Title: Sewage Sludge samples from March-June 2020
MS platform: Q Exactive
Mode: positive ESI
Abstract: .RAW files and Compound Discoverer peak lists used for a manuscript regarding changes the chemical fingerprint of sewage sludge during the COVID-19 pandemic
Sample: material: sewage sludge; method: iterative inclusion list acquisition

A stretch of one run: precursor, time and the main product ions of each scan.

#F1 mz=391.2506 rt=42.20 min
{149.0232, 100%}; {148.9905, 50%}; {167.0008, 29%}; {57.0708, 24%}; {71.0863, 24%}; {89.0602, 12%}; {130.9794, 8%}; {88.9698, 7%}; {167.0337, 7%}; {85.1017, 4%}

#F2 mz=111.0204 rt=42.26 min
{88.0048, 100%}; {97.0099, 60%}; {111.0207, 8%}; {78.9951, 5%}; {69.0705, 5%}

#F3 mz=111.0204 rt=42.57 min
{88.0048, 100%}; {97.0099, 67%}; {111.0207, 9%}; {78.9951, 6%}; {69.0707, 5%}

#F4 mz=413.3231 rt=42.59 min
{413.3220, 100%}; {109.8744, 5%}; {50.9552, 5%}; {344.0327, 5%}

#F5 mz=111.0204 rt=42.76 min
{88.0048, 100%}; {97.0099, 71%}; {111.0207, 8%}; {78.9951, 5%}

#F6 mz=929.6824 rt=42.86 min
{469.3291, 100%}; {483.3435, 74%}; {92.0133, 13%}; {235.2544, 7%}; {131.8308, 6%}; {67.0033, 5%}

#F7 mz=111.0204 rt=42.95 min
{88.0048, 100%}; {97.0099, 60%}; {111.0208, 8%}; {78.9950, 5%}

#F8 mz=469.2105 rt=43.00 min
{136.9726, 100%}; {78.9678, 88%}; {71.0863, 64%}; {57.0708, 53%}; {108.9779, 46%}; {69.0706, 21%}; {106.9626, 20%}; {329.1726, 13%}; {297.1614, 11%}; {302.8708, 8%}; {92.0132, 7%}; {72.9034, 7%}

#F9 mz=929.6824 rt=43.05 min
{483.3430, 100%}; {469.3285, 92%}; {92.0127, 11%}; {443.3828, 8%}; {631.0029, 7%}; {436.3262, 7%}; {107.0834, 6%}; {66.9919, 5%}

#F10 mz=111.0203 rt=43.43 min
{88.0048, 100%}; {97.0099, 61%}; {111.0208, 8%}; {78.9951, 7%}

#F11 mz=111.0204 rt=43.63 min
{88.0048, 100%}; {97.0099, 73%}; {111.0209, 11%}; {78.9951, 6%}

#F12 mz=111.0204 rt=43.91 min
{88.0048, 100%}; {97.0099, 66%}; {111.0207, 9%}; {78.9952, 8%}; {69.0706, 4%}

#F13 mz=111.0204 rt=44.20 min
{88.0048, 100%}; {97.0099, 67%}; {111.0208, 8%}; {78.9949, 7%}; {106.0150, 6%}

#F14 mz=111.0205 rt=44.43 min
{88.0048, 100%}; {97.0099, 59%}; {78.9951, 6%}; {111.0206, 6%}; {106.0149, 4%}

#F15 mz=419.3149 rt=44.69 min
{149.0232, 100%}; {71.0863, 88%}; {57.0708, 70%}; {85.1019, 43%}; {92.0104, 8%}; {92.0155, 5%}; {274.1945, 4%}

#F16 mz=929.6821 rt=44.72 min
{469.3290, 100%}; {483.3431, 91%}; {92.0111, 11%}; {906.9310, 7%}; {76.9068, 4%}

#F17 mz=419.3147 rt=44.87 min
{149.0232, 100%}; {71.0863, 100%}; {57.0708, 67%}; {85.1018, 50%}

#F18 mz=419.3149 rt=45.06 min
{71.0863, 100%}; {149.0232, 89%}; {57.0708, 63%}; {85.1018, 61%}; {275.9969, 5%}

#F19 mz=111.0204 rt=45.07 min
{88.0048, 100%}; {97.0099, 63%}; {78.9950, 5%}; {111.0210, 5%}

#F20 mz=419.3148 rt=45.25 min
{71.0863, 100%}; {149.0232, 95%}; {57.0708, 67%}; {85.1018, 50%}; {92.0123, 4%}; {393.4030, 4%}; {84.9541, 4%}

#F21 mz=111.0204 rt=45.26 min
{88.0048, 100%}; {97.0099, 60%}; {111.0209, 6%}; {78.9950, 4%}

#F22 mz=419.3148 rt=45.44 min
{149.0232, 100%}; {71.0863, 91%}; {57.0708, 77%}; {85.1018, 56%}; {329.6622, 6%}; {93.0251, 6%}; {108.9257, 5%}; {247.7583, 5%}; {77.9267, 4%}; {107.0936, 4%}; {53.9160, 4%}

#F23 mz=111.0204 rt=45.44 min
{88.0048, 100%}; {97.0099, 66%}; {78.9950, 4%}

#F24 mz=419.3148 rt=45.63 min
{149.0231, 100%}; {71.0862, 98%}; {85.1018, 62%}; {57.0708, 54%}; {304.7337, 7%}; {92.0096, 7%}; {381.1233, 7%}; {92.0150, 6%}; {79.1003, 6%}; {51.0322, 5%}

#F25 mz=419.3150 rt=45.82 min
{71.0863, 100%}; {149.0231, 94%}; {57.0708, 58%}; {85.1018, 53%}; {238.2924, 6%}; {152.8861, 6%}

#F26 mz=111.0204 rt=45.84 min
{88.0048, 100%}; {97.0100, 68%}; {111.0209, 5%}; {78.9951, 4%}

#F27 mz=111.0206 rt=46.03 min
{88.0048, 100%}; {97.0099, 69%}; {111.0209, 7%}

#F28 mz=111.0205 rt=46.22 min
{88.0048, 100%}; {97.0099, 62%}; {111.0208, 7%}; {78.9950, 4%}

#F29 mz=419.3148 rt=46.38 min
{149.0232, 100%}; {71.0863, 94%}; {57.0708, 50%}; {85.1016, 43%}; {92.0126, 9%}; {151.1769, 4%}; {106.1085, 4%}

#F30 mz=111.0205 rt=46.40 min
{88.0048, 100%}; {97.0099, 62%}; {111.0207, 6%}
